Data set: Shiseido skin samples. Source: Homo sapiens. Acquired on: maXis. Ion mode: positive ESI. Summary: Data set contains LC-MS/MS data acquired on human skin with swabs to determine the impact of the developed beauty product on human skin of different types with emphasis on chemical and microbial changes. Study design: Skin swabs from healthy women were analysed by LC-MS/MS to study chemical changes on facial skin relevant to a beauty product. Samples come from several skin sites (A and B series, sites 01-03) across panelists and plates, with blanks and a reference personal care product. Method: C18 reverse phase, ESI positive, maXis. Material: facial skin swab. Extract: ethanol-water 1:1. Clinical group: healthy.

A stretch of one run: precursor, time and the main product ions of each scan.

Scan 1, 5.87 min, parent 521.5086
510.014/21%; 508.005/14%; 507.495/100%; 507.279/19%; 503.670/20%; 498.982/34%; 498.489/56%; 489.488/21%; 460.823/16%; 453.875/14%; 428.848/15%; 414.796/15%; 395.477/17%; 316.984/16%; 313.878/16%; 244.931/19%; 239.832/24%; 227.209/19%

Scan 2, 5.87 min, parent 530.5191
507.493/89%; 506.603/48%; 498.490/90%; 492.460/57%; 477.018/44%; 447.731/42%; 363.355/50%; 357.877/43%; 353.176/47%; 306.036/39%; 299.159/52%; 280.925/50%; 271.922/100%; 268.165/43%; 247.194/43%; 232.915/49%; 177.110/40%; 169.133/50%

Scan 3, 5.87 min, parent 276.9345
276.935/91%; 275.117/35%; 269.918/56%; 258.154/35%; 249.044/40%; 248.937/72%; 245.102/43%; 241.197/43%; 234.952/38%; 233.898/54%; 221.931/49%; 205.161/40%; 202.108/53%; 191.145/35%; 181.123/100%; 177.127/58%; 175.139/79%; 135.117/48%

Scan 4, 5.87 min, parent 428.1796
425.179/60%; 424.180/40%; 423.176/92%; 417.003/39%; 410.168/35%; 408.494/44%; 408.034/34%; 407.995/39%; 405.158/100%; 399.836/34%; 361.881/40%; 358.848/41%; 329.886/38%; 314.380/38%; 260.905/46%; 237.168/40%; 226.159/34%; 203.018/46%

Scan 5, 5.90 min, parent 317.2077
301.223/76%; 300.905/75%; 299.189/34%; 282.913/86%; 278.933/69%; 273.185/56%; 269.915/28%; 262.875/31%; 261.915/68%; 232.935/71%; 204.108/18%; 149.067/100%; 136.122/56%

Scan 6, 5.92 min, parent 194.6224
184.971/19%; 177.923/5%; 177.115/16%; 176.977/100%; 174.978/16%; 167.074/17%; 161.958/29%; 158.969/50%; 153.028/26%

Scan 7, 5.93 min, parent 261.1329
261.133/100%; 259.106/7%; 214.924/7%; 212.951/10%; 183.094/8%; 180.132/2%; 178.931/8%; 176.898/11%; 171.114/6%; 161.182/2%

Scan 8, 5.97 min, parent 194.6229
185.802/10%; 184.956/15%; 177.962/11%; 176.979/100%; 170.961/13%; 170.035/22%; 167.012/21%; 162.128/12%; 158.968/23%; 154.962/25%; 152.975/20%; 151.100/17%; 133.078/4%; 131.006/13%; 97.118/12%

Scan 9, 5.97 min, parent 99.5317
97.990/11%; 97.028/79%; 88.024/100%; 87.005/28%; 81.895/5%; 79.018/27%

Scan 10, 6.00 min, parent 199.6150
192.180/23%; 188.980/31%; 188.105/100%; 186.961/30%; 179.100/48%; 170.093/39%; 169.014/25%; 167.022/32%; 149.132/8%; 130.998/14%; 112.082/37%; 109.104/16%; 107.083/24%; 103.020/56%

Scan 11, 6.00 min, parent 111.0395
109.039/59%; 100.034/45%; 99.014/40%; 88.091/26%; 88.023/77%; 87.004/100%; 78.001/54%; 74.933/54%

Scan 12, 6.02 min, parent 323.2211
323.219/100%; 321.156/4%; 306.345/6%; 288.885/7%; 281.291/2%; 280.914/4%; 278.903/4%; 277.095/4%; 272.073/4%; 265.869/5%; 243.959/2%; 233.914/3%; 231.028/9%; 228.146/2%; 207.169/6%; 207.057/5%; 205.129/5%; 180.075/4%

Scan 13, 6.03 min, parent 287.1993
287.199/100%; 277.072/7%; 271.918/7%; 271.225/5%; 256.167/9%; 250.938/2%; 236.044/4%; 232.084/2%; 185.950/2%; 179.159/7%; 176.079/9%; 151.145/10%; 97.100/6%

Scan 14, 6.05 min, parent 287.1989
287.201/100%; 277.094/11%; 271.225/10%; 268.891/31%; 263.118/9%; 261.940/13%; 251.907/18%; 204.874/15%; 155.848/2%; 146.059/23%; 143.966/3%

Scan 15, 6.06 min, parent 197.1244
195.080/61%; 192.984/26%; 183.114/98%; 183.030/74%; 179.967/46%; 179.013/100%; 174.976/92%; 118.017/77%; 111.118/46%

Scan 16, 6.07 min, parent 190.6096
188.112/37%; 188.090/16%; 182.103/21%; 179.095/54%; 173.121/23%; 167.021/100%; 153.006/17%; 149.015/36%; 141.128/32%; 135.129/21%; 135.116/29%; 131.001/29%; 123.122/24%; 121.103/21%; 111.078/20%; 109.099/18%; 97.067/20%; 93.077/19%

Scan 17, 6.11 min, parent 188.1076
188.104/77%; 170.965/100%; 152.961/56%; 134.936/54%

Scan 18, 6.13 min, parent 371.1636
371.162/100%; 369.385/16%; 369.256/5%; 369.219/5%; 363.205/9%; 362.679/8%; 353.183/7%; 351.172/7%; 334.871/8%; 334.831/7%; 331.398/6%; 331.221/6%; 316.848/8%; 296.293/29%; 262.912/7%; 254.878/4%; 237.083/7%; 223.092/10%

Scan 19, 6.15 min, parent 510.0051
507.961/52%; 507.494/100%; 504.005/34%; 500.488/49%; 499.011/50%; 498.502/84%; 473.482/38%; 469.332/57%; 446.906/35%; 442.990/40%; 441.477/49%; 395.980/42%; 281.237/32%; 277.067/36%; 240.110/34%; 133.086/48%; 100.994/43%; 89.060/52%

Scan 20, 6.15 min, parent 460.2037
457.219/16%; 443.196/32%; 442.201/56%; 438.187/24%; 437.190/38%; 423.735/16%; 420.180/22%; 419.175/100%; 415.112/15%; 408.362/16%; 401.169/22%; 383.150/32%; 380.087/15%; 365.866/16%; 365.146/24%; 343.357/18%; 280.880/17%; 269.117/17%

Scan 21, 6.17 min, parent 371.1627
371.167/100%; 369.387/14%; 369.285/4%; 369.157/9%; 364.042/8%; 355.283/6%; 354.904/5%; 351.240/7%; 310.309/5%; 298.303/5%; 297.297/9%; 297.262/6%; 296.343/5%; 296.291/15%; 291.135/5%; 241.146/6%; 236.002/6%; 229.127/5%

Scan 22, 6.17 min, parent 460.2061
458.169/40%; 450.658/27%; 443.192/28%; 443.070/29%; 442.195/92%; 439.196/30%; 437.488/29%; 437.190/83%; 424.178/53%; 419.177/100%; 414.836/26%; 401.168/52%; 383.157/39%; 344.368/29%; 335.879/30%; 294.122/27%; 275.081/26%; 129.089/27%

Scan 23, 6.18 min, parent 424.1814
419.179/88%; 416.012/50%; 415.042/43%; 415.004/48%; 413.680/43%; 413.175/42%; 412.979/46%; 410.339/49%; 410.171/41%; 405.165/93%; 388.887/44%; 375.875/68%; 368.886/50%; 342.404/45%; 327.875/42%; 308.103/43%; 240.986/100%; 239.100/50%

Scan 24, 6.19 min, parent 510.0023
508.001/18%; 507.495/100%; 498.658/17%; 498.490/87%; 457.086/20%; 402.248/20%; 399.890/19%; 392.183/16%; 342.914/20%; 327.850/18%; 324.189/21%; 321.933/19%; 271.232/17%; 259.928/17%; 228.848/17%; 198.088/19%; 150.966/18%; 135.115/19%

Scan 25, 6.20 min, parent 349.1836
349.182/100%; 347.174/19%; 342.981/15%; 331.900/16%; 326.058/14%; 321.385/14%; 308.904/15%; 307.976/15%; 299.885/27%; 293.866/22%; 284.876/14%; 275.857/16%; 274.887/14%; 273.151/13%; 269.154/16%; 215.922/21%; 203.064/14%; 140.035/21%

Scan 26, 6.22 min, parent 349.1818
349.179/84%; 337.153/90%; 331.095/40%; 327.880/82%; 326.053/81%; 318.833/100%; 318.774/76%; 313.878/42%; 312.909/38%; 312.380/51%; 283.176/58%; 277.861/73%; 273.194/87%; 262.917/65%; 253.926/54%; 234.887/39%; 231.086/61%; 200.108/50%

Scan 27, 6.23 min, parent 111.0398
109.038/16%; 101.103/4%; 100.909/4%; 100.033/29%; 100.014/14%; 97.988/7%; 97.029/61%; 91.026/14%; 90.042/5%; 88.948/3%; 88.023/100%; 86.875/8%; 74.975/12%

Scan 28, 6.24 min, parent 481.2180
481.213/100%; 478.419/8%; 465.970/10%; 420.257/10%; 419.264/21%; 402.774/9%; 401.254/11%; 399.242/11%; 333.856/10%; 296.833/8%; 277.111/10%; 261.069/8%; 259.095/9%; 251.087/12%; 243.161/9%; 207.055/10%; 184.103/8%; 183.080/9%

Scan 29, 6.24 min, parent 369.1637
367.268/23%; 367.243/39%; 353.151/35%; 346.031/28%; 341.258/40%; 324.316/26%; 296.292/100%; 290.947/29%; 279.143/33%; 275.156/37%; 273.910/35%; 271.862/29%; 270.994/25%; 233.892/28%; 227.174/24%; 190.950/58%; 172.955/52%; 154.936/32%

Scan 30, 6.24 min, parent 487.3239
487.324/100%; 484.423/4%; 472.903/4%; 425.521/5%; 410.832/4%; 378.836/4%; 336.844/5%; 335.823/5%; 313.367/4%; 313.195/4%; 310.914/10%; 292.896/4%; 283.824/4%; 271.921/4%; 247.876/4%; 240.113/5%; 234.121/4%; 221.115/4%

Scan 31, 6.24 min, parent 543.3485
543.349/100%; 541.811/13%; 540.797/15%; 535.288/15%; 507.490/23%; 498.518/20%; 399.352/14%; 363.838/13%; 360.884/17%; 352.879/13%; 328.149/14%; 283.886/16%; 277.097/26%; 265.875/12%; 255.233/27%; 254.891/12%; 133.099/17%; 122.101/13%

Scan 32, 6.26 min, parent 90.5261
90.524/62%; 88.024/100%; 79.016/32%

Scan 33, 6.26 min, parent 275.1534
275.152/100%; 268.952/8%; 268.878/9%; 258.937/4%; 257.245/8%; 257.143/54%; 256.084/6%; 250.929/8%; 244.044/17%; 240.128/7%; 239.127/9%; 225.284/2%; 223.148/10%; 217.021/13%; 213.090/10%; 203.128/9%; 159.049/5%; 158.844/2%

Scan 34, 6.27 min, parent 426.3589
426.357/100%; 424.840/7%; 415.001/6%; 412.739/6%; 409.961/6%; 405.104/7%; 404.206/7%; 383.155/10%; 377.873/8%; 326.373/8%; 326.153/7%; 309.281/7%; 277.856/8%; 272.853/8%; 247.119/7%; 203.085/6%; 144.097/9%; 85.028/7%

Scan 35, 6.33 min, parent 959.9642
959.960/100%; 930.726/7%; 908.971/10%; 897.086/7%; 865.587/10%; 762.714/7%; 722.643/8%; 710.521/8%; 690.195/10%; 683.418/8%; 654.805/10%; 596.660/9%; 573.380/8%; 397.241/11%; 371.151/8%; 133.086/11%; 102.064/7%; 89.055/11%

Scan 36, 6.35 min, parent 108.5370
100.011/100%; 89.957/76%; 88.021/61%; 85.105/34%; 84.881/19%; 77.997/85%

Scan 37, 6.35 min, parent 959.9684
959.972/100%; 908.139/8%; 906.959/11%; 862.343/7%; 860.095/7%; 750.334/6%; 689.259/7%; 677.998/7%; 670.216/7%; 637.738/10%; 563.271/7%; 535.302/7%; 521.222/7%; 443.665/11%; 440.816/8%; 311.293/10%; 133.088/8%; 117.087/8%

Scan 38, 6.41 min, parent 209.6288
200.946/37%; 199.122/32%; 198.119/17%; 196.903/34%; 193.204/20%; 187.035/26%; 186.936/20%; 185.042/31%; 168.096/4%; 167.023/100%; 149.011/64%; 131.003/49%; 112.990/23%; 110.956/13%; 109.099/32%

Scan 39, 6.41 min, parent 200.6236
198.120/13%; 194.906/11%; 193.007/15%; 181.126/5%; 176.969/12%; 169.018/9%; 168.024/12%; 167.022/100%; 149.010/33%; 146.914/13%; 140.068/14%; 131.003/12%; 123.114/12%; 116.986/9%; 90.939/3%; 86.974/14%; 85.100/17%

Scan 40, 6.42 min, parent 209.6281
200.941/9%; 200.894/19%; 198.119/49%; 192.106/31%; 190.055/19%; 185.050/17%; 181.094/8%; 180.104/23%; 168.030/23%; 167.023/100%; 155.918/28%; 152.148/17%; 149.013/50%; 137.164/20%; 131.007/39%; 123.117/23%; 111.118/8%; 95.085/38%

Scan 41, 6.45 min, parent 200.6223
198.122/34%; 190.031/35%; 172.026/45%; 168.023/13%; 167.022/82%; 162.100/55%; 152.147/34%; 149.014/88%; 127.145/40%; 125.957/24%; 100.991/20%; 98.975/41%; 95.083/100%

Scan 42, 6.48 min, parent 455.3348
455.334/100%; 453.289/12%; 453.223/9%; 452.207/12%; 451.201/32%; 435.753/6%; 433.199/15%; 432.842/7%; 415.184/11%; 413.275/5%; 397.174/8%; 306.855/6%; 289.093/5%; 282.855/5%; 277.011/7%; 258.990/5%; 186.996/6%; 175.930/6%

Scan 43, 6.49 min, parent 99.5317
97.029/60%; 92.958/5%; 91.025/18%; 90.018/19%; 88.117/11%; 88.023/81%; 79.074/40%; 79.018/100%

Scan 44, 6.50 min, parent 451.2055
451.201/100%; 449.281/6%; 435.209/5%; 434.198/23%; 433.194/94%; 430.232/5%; 416.190/11%; 415.183/9%; 397.170/17%; 385.014/5%; 381.700/5%; 379.162/12%; 349.124/5%; 285.181/5%; 277.007/10%; 258.997/6%; 255.236/7%; 245.986/5%

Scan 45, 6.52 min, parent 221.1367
219.091/20%; 211.206/31%; 207.123/27%; 198.121/54%; 194.993/22%; 190.109/31%; 190.032/23%; 189.140/21%; 189.116/100%; 188.004/22%; 167.018/20%; 150.011/19%; 149.012/33%; 134.993/20%; 131.002/54%; 123.116/21%; 96.089/24%; 95.083/21%

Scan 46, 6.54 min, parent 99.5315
97.030/17%; 88.094/6%; 88.024/100%; 83.020/20%; 79.016/45%

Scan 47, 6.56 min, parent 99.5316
97.035/17%; 91.026/2%; 88.023/100%; 87.003/5%; 84.878/4%; 79.015/15%

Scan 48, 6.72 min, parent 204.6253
203.064/6%; 202.121/36%; 193.118/43%; 184.113/18%; 181.162/13%; 177.159/13%; 167.026/100%; 156.152/12%; 149.136/14%; 149.011/89%; 135.116/10%; 134.841/11%; 133.989/20%; 131.002/25%; 96.088/13%; 95.088/13%; 91.052/9%; 83.085/12%

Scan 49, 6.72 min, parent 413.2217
413.218/100%; 403.859/15%; 396.005/13%; 393.025/15%; 386.884/19%; 386.094/12%; 385.217/16%; 367.216/62%; 338.850/13%; 330.208/22%; 329.201/49%; 323.701/19%; 312.192/22%; 311.189/83%; 294.180/20%; 293.175/52%; 273.853/12%; 251.178/13%

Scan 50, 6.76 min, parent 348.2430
348.242/100%; 330.277/2%; 330.205/5%; 329.270/2%; 329.200/25%; 312.195/3%; 311.189/35%; 294.181/2%; 293.178/15%; 255.229/3%; 237.218/6%; 230.134/5%; 223.049/10%; 219.211/3%; 167.025/2%; 131.004/4%; 112.028/2%; 95.085/3%

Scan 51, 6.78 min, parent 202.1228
193.112/100%; 185.039/26%; 169.159/32%; 169.112/17%; 167.019/88%; 154.836/8%; 149.015/34%; 135.117/38%; 131.000/100%; 112.024/43%; 107.085/32%; 84.041/18%

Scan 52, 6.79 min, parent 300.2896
293.174/49%; 282.279/100%; 280.904/59%; 277.205/57%; 277.091/69%; 276.932/31%; 272.879/73%; 257.159/68%; 243.241/40%; 240.243/25%; 224.891/18%; 209.190/87%; 157.068/17%; 141.090/55%

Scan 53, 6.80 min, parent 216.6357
215.089/32%; 191.038/42%; 177.954/32%; 167.027/30%; 149.021/18%; 137.137/32%; 110.101/20%; 95.085/100%

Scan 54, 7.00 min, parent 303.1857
285.172/100%; 275.096/62%; 273.916/75%; 269.190/19%; 268.171/40%; 268.131/12%; 267.162/95%; 247.086/24%; 234.103/47%; 135.115/60%; 95.081/58%

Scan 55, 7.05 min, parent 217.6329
206.123/100%; 202.003/44%; 200.925/21%; 197.121/71%; 195.220/10%; 192.977/18%; 185.030/19%; 167.020/16%; 156.054/28%; 151.042/22%; 149.017/20%; 147.112/18%; 95.086/54%

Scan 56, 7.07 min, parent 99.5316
97.028/38%; 90.523/42%; 88.525/22%; 88.024/100%; 79.016/21%

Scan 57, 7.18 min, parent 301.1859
301.185/100%; 299.199/5%; 286.890/5%; 277.099/10%; 251.076/4%; 237.226/5%; 234.913/5%; 233.092/5%; 233.069/7%; 225.062/5%; 207.050/4%; 189.043/16%; 183.079/27%; 174.071/5%; 161.069/4%; 152.059/6%; 121.099/5%; 93.069/6%

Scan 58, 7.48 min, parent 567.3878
567.385/100%; 563.133/11%; 494.199/5%; 492.343/6%; 443.270/6%; 433.737/6%; 323.219/6%; 310.289/8%; 309.279/15%; 297.294/10%; 296.874/6%; 294.918/6%; 284.269/10%; 283.262/16%; 255.882/8%; 232.131/12%; 216.102/7%; 177.111/8%

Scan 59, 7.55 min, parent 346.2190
346.217/100%; 327.151/2%; 327.117/3%; 327.050/3%; 326.768/2%; 321.114/15%; 311.300/5%; 283.263/9%; 274.185/11%; 272.883/7%; 269.082/7%; 242.928/12%; 233.062/13%; 227.106/21%; 213.094/6%; 196.084/22%; 173.053/11%

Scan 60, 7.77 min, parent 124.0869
124.087/100%; 124.036/10%; 123.091/15%
